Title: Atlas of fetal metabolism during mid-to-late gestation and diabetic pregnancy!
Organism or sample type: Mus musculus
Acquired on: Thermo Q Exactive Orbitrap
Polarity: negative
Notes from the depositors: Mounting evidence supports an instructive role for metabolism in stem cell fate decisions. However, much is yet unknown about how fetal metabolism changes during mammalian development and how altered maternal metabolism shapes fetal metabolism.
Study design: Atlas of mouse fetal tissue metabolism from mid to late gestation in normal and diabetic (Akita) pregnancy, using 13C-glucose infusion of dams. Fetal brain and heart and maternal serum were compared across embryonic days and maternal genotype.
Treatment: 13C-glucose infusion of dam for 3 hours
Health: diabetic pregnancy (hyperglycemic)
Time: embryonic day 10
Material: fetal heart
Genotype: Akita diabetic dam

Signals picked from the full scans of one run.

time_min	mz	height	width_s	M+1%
16.56	72.968	4.1e6	31	-
16.56	94.992	3.6e5	17	-
16.68	94.979	1.5e6	204	-
17.26	94.992	5.5e5	42	-
17.51	188.938	3.1e5	249	3
18.16	94.979	1.2e6	18	-
18.23	101.059	3.3e5	29	-
18.59	166.053	1.0e6	132	-
18.65	94.992	6.8e5	54	-
18.82	90.970	3.1e5	79	-
19.24	166.053	1.1e6	39	-
19.36	94.992	6.8e5	14	-
20.01	166.053	1.1e6	46	-
20.24	250.947	3.9e5	337	-
20.36	172.969	3.9e5	328	-
20.65	166.053	1.1e6	38	-
20.70	94.992	7.3e5	118	-
20.70	101.059	3.5e5	126	-
22.03	94.992	7.2e5	17	-
22.32	94.992	7.2e5	28	-
22.50	90.970	3.9e5	202	-
22.61	156.942	3.9e5	335	-
22.84	283.264	1.1e6	26	19
22.84	311.168	5.3e5	23	17
22.89	325.184	4.5e5	23	21
22.89	94.992	3.9e5	30	-
22.95	172.957	1.0e6	34	-
23.00	101.059	3.9e5	61	-
23.05	166.053	2.0e6	117	-
23.17	101.059	4.2e5	25	-
23.70	101.059	4.5e5	18	-
23.95	135.944	3.5e5	165	4
24.01	101.059	4.8e5	40	-
24.37	166.053	2.4e6	69	-
24.67	101.059	4.6e5	51	-
24.79	166.053	2.5e6	25	-
25.51	101.059	4.7e5	18	-
26.10	101.059	4.6e5	36	-
27.05	101.059	4.7e5	60	-
